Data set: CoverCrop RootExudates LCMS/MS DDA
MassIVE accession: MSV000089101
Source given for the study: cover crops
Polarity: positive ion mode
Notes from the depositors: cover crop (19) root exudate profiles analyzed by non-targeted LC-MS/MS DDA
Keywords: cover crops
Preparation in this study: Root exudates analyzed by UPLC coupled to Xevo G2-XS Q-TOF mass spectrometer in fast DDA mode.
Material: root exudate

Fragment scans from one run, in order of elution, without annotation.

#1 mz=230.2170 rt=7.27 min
58.0662(100%)
212.2493(18%)
212.2382(10%)
143.0872(8%)
216.0886(8%)
145.0688(8%)
148.0860(7%)
141.0772(7%)
215.0927(7%)
202.0787(7%)
62.0625(6%)
159.0828(6%)
198.0965(6%)
158.1128(5%)
125.0433(4%)
100.1143(4%)
149.0392(4%)
160.0763(4%)

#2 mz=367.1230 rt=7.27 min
327.1964(100%)
238.2438(17%)
265.1423(16%)
227.1001(15%)
182.1283(13%)
332.1852(13%)
238.2568(12%)
211.1115(10%)
244.9673(10%)
331.1614(10%)
284.1994(9%)
299.1700(9%)
156.1715(7%)
267.1243(7%)
140.1286(7%)
284.2762(6%)
326.1807(6%)
112.1123(6%)

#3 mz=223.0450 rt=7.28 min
121.0307(100%)
167.0937(78%)
97.9693(75%)
208.0888(72%)
152.0637(56%)
165.0705(52%)
121.0237(48%)
168.0850(48%)
153.0667(46%)
208.0736(46%)
97.9755(45%)
152.0712(38%)
93.9743(38%)
96.9389(38%)
121.1052(36%)
129.0392(36%)
209.0801(35%)
107.0871(33%)

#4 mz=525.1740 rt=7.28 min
261.0863(100%)
247.0674(54%)
301.1145(21%)
247.0834(13%)
287.0930(8%)
217.0940(8%)
287.1068(8%)
288.1721(7%)
183.1445(6%)
229.0528(6%)
203.0882(5%)
395.0688(5%)
262.0849(5%)
203.0762(5%)
208.0961(5%)
303.1270(5%)
302.1239(5%)
402.1478(5%)

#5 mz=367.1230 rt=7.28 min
327.1969(100%)
238.2565(61%)
180.0762(44%)
119.0881(38%)
327.1670(35%)
217.0285(28%)
245.0857(28%)
203.1156(27%)
285.1582(27%)
237.1118(25%)
135.0466(25%)
321.1546(25%)
100.0402(24%)
207.0598(24%)
281.0897(24%)
274.2200(23%)
223.0977(22%)
285.1264(22%)

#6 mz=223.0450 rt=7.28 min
97.9697(100%)
208.0843(51%)
121.0351(45%)
180.0855(40%)
208.0971(36%)
179.0879(35%)
195.0939(34%)
206.1046(29%)
207.1069(20%)
93.9820(15%)
209.0769(15%)
167.0941(14%)
147.0059(14%)
77.0429(13%)
193.0938(13%)
195.1021(12%)
137.9639(12%)
193.0698(12%)

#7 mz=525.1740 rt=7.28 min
261.0852(100%)
247.0689(69%)
301.1176(33%)
287.1035(24%)
217.0999(16%)
262.0948(11%)
287.1165(10%)
229.0464(7%)
424.3605(7%)
203.0788(5%)
229.0598(5%)
413.1246(5%)
262.0846(5%)
379.1727(5%)
490.3743(5%)
207.0714(5%)
217.0914(5%)
324.2872(5%)

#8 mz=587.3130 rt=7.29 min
121.0656(100%)
133.0859(62%)
165.0872(44%)
166.0862(44%)
569.3247(31%)
360.1888(31%)
177.1111(29%)
377.1847(26%)
508.2753(25%)
269.1040(23%)
221.1384(23%)
241.1203(23%)
374.1991(23%)
147.0782(22%)
210.1154(22%)
524.2911(21%)
434.6967(20%)
553.7146(20%)

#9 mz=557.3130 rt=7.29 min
280.2042(100%)
290.7377(28%)
247.1035(23%)
133.0883(19%)
495.2648(17%)
354.2473(16%)
472.7362(15%)
503.3103(14%)
541.1838(13%)
180.1858(13%)
93.0732(12%)
112.1166(12%)
456.2190(12%)
309.1813(11%)
472.1506(11%)
481.2596(11%)
207.0610(11%)
221.1148(11%)

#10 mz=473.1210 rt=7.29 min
149.0237(100%)
193.0510(95%)
237.0766(36%)
89.0618(7%)
189.0606(6%)
114.0924(6%)
150.0189(6%)
433.2194(6%)
150.0319(5%)
281.0950(5%)
194.0616(5%)
194.0492(5%)
133.0854(4%)
336.0237(4%)
73.0291(4%)
238.0860(4%)
238.0777(4%)
323.2130(4%)

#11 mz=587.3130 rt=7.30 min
165.0893(100%)
226.1247(92%)
160.1022(91%)
166.1299(82%)
147.0824(71%)
570.3575(68%)
89.0594(67%)
505.2530(67%)
488.1693(60%)
135.0891(58%)
445.8071(58%)
340.0746(57%)
495.1664(56%)
256.1677(55%)
525.3811(55%)
547.2447(55%)
580.2567(55%)
279.1810(53%)

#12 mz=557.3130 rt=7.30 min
280.2085(100%)
281.2145(44%)
138.1358(42%)
232.1372(42%)
435.2045(40%)
280.2002(37%)
189.0598(36%)
238.0881(36%)
514.2576(35%)
362.7076(34%)
291.1812(33%)
539.2689(31%)
377.2682(29%)
281.1638(28%)
450.8358(28%)
277.1635(24%)
427.2743(24%)
539.3318(24%)

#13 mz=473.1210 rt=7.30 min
193.0491(100%)
149.0236(70%)
237.0767(36%)
149.0322(25%)
281.0977(14%)
89.0593(13%)
133.0894(9%)
289.2534(7%)
416.2478(5%)
150.0312(5%)
199.1412(5%)
391.8068(5%)
238.0908(4%)
194.0511(4%)
251.1596(4%)
458.1688(4%)
121.1011(4%)
150.0235(4%)

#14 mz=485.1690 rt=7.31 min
241.1236(100%)
279.1755(96%)
223.1126(34%)
241.1348(23%)
280.1777(15%)
242.1257(14%)
297.1873(13%)
223.1249(10%)
237.1288(9%)
224.1140(7%)
211.1084(6%)
211.1215(6%)
463.2495(5%)
280.1898(5%)
444.2205(4%)
238.1310(4%)
133.0895(3%)

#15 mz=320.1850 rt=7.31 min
238.1239(100%)
223.0992(36%)
145.1021(19%)
239.1336(7%)
266.1747(7%)
223.1125(7%)
121.0729(7%)
169.1013(6%)
188.1213(6%)
121.1065(6%)
139.9691(5%)
109.1108(5%)
225.0879(5%)
163.0777(5%)
213.1020(5%)
213.0877(5%)
221.1160(5%)
224.1104(5%)

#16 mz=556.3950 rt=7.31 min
280.2020(100%)
472.1528(96%)
151.0500(84%)
250.1584(83%)
554.3073(81%)
520.3723(77%)
201.1995(76%)
266.1780(73%)
352.1270(72%)
419.3018(72%)
207.0546(69%)
287.2374(61%)
527.1555(60%)
538.4183(59%)
279.1796(55%)
212.1315(52%)
474.2716(52%)
512.3092(52%)

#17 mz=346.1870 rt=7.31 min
264.1398(100%)
331.1972(60%)
249.1146(58%)
263.1319(16%)
91.0552(12%)
265.1399(11%)
332.1980(9%)
254.2465(8%)
166.0217(8%)
305.1926(8%)
264.1862(8%)
250.1137(7%)
234.0834(7%)
300.1737(6%)
306.1177(6%)
301.2639(6%)
149.0655(5%)
325.6595(5%)

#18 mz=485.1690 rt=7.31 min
241.1212(100%)
223.1128(58%)
279.1800(51%)
279.1644(28%)
242.1371(19%)
280.2082(10%)
404.2270(9%)
242.1243(9%)
467.2882(8%)
444.1565(7%)
337.1725(6%)
402.8196(6%)
241.1426(6%)
424.2542(6%)
297.1841(5%)
238.1276(5%)
280.1793(5%)
415.6996(5%)

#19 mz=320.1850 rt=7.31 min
238.1223(100%)
223.0978(45%)
239.1301(22%)
320.1819(21%)
159.1199(20%)
175.0865(20%)
171.1198(18%)
223.1062(16%)
228.1188(16%)
81.0723(16%)
302.2446(15%)
239.1044(15%)
207.0989(14%)
302.2088(14%)
91.0572(13%)
172.0885(13%)
201.0517(13%)
223.1245(13%)

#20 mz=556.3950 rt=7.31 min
280.2092(100%)
446.2334(54%)
303.0977(53%)
427.2529(53%)
266.2154(52%)
492.2812(45%)
121.1081(41%)
456.2288(40%)
517.8150(40%)
203.1174(39%)
167.1187(37%)
391.3636(36%)
261.1646(35%)
292.0920(34%)
413.7473(34%)
226.1657(34%)
521.3397(34%)
538.2864(34%)

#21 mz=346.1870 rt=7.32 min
249.1171(100%)
264.1375(77%)
331.2007(76%)
264.1523(40%)
265.1402(29%)
283.1796(24%)
331.1861(21%)
96.0976(19%)
114.0936(19%)
254.2486(18%)
300.1678(18%)
249.1300(17%)
200.2013(17%)
306.1328(16%)
318.1967(15%)
242.1488(14%)
65.0392(13%)
119.0874(13%)

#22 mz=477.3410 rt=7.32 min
387.2430(100%)
459.2845(79%)
194.1221(76%)
412.7570(74%)
400.1814(55%)
395.2235(52%)
100.1136(49%)
395.2930(48%)
459.1058(47%)
266.1555(45%)
344.3019(42%)
396.0413(42%)
168.0670(39%)
90.0568(38%)
437.1072(38%)
308.1336(36%)
237.1409(35%)
460.3284(35%)

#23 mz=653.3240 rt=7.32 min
445.2126(100%)
630.8084(89%)
564.7349(85%)
326.1885(79%)
617.3703(62%)
635.5023(60%)
211.1201(58%)
405.7249(51%)
605.2786(43%)
437.2676(40%)
620.3436(39%)
241.0948(37%)
555.2979(35%)
609.3185(35%)
339.1536(33%)
334.1820(32%)
635.2955(32%)
337.1862(30%)

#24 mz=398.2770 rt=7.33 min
357.1666(100%)
118.0859(76%)
126.1259(42%)
269.1892(40%)
273.1877(37%)
357.2123(35%)
380.2968(35%)
270.1915(35%)
358.1769(32%)
269.2026(30%)
283.1665(29%)
337.1731(25%)
392.2650(21%)
235.0771(20%)
81.0752(19%)
353.1825(19%)
298.2155(18%)
188.1032(18%)

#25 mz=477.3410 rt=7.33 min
459.3566(100%)
237.0817(89%)
211.1131(84%)
199.1843(80%)
329.1969(78%)
355.1628(74%)
324.2366(61%)
395.2987(58%)
429.2155(58%)
396.0878(57%)
229.1095(56%)
319.2336(54%)
177.1108(53%)
211.1220(51%)
349.2412(51%)
243.1026(48%)
101.9886(46%)
327.7158(46%)

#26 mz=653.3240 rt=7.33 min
610.2683(100%)
303.1810(82%)
452.3965(74%)
620.3563(72%)
620.8499(72%)
635.3594(60%)
521.3044(56%)
431.2390(49%)
341.1652(48%)
397.3021(48%)
279.1722(47%)
602.2972(47%)
396.3268(46%)
469.4247(46%)
566.2933(46%)
211.1114(45%)
495.2335(45%)
620.3296(45%)

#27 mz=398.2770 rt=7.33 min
269.1891(100%)
283.1686(76%)
357.1698(74%)
357.2063(59%)
319.1747(59%)
271.1292(56%)
152.1099(53%)
270.1976(49%)
93.9933(48%)
337.1841(42%)
380.2947(41%)
126.1271(36%)
357.2206(34%)
272.1398(33%)
199.0435(30%)
381.2984(29%)
273.1861(29%)
269.2068(29%)

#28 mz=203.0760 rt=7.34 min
129.0711(100%)
131.0871(98%)
91.0550(60%)
130.0818(38%)
130.0747(30%)
142.0764(27%)
132.0918(23%)
128.0612(21%)
105.0714(19%)
117.0717(18%)
185.0939(18%)
115.0577(17%)
129.0817(17%)
147.0860(16%)
158.0839(15%)
116.0580(15%)
160.0871(13%)
119.0873(12%)

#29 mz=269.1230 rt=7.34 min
175.0819(100%)
221.0974(96%)
251.1425(92%)
189.0886(77%)
236.1208(70%)
171.0819(69%)
175.0719(50%)
189.1011(42%)
149.0275(41%)
169.1055(30%)
91.0556(29%)
129.0712(27%)
119.0869(25%)
222.1077(24%)
211.1142(24%)
173.0618(22%)
128.0642(22%)
131.0862(21%)

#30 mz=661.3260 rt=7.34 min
213.1130(100%)
630.2816(86%)
479.2560(84%)
643.1434(69%)
564.6939(67%)
625.4413(67%)
653.3317(66%)
207.0625(64%)
430.9683(62%)
546.4578(62%)
203.1083(60%)
589.8074(59%)
417.1425(57%)
471.1383(57%)
603.1697(55%)
287.1471(53%)
340.7567(53%)
599.1094(53%)
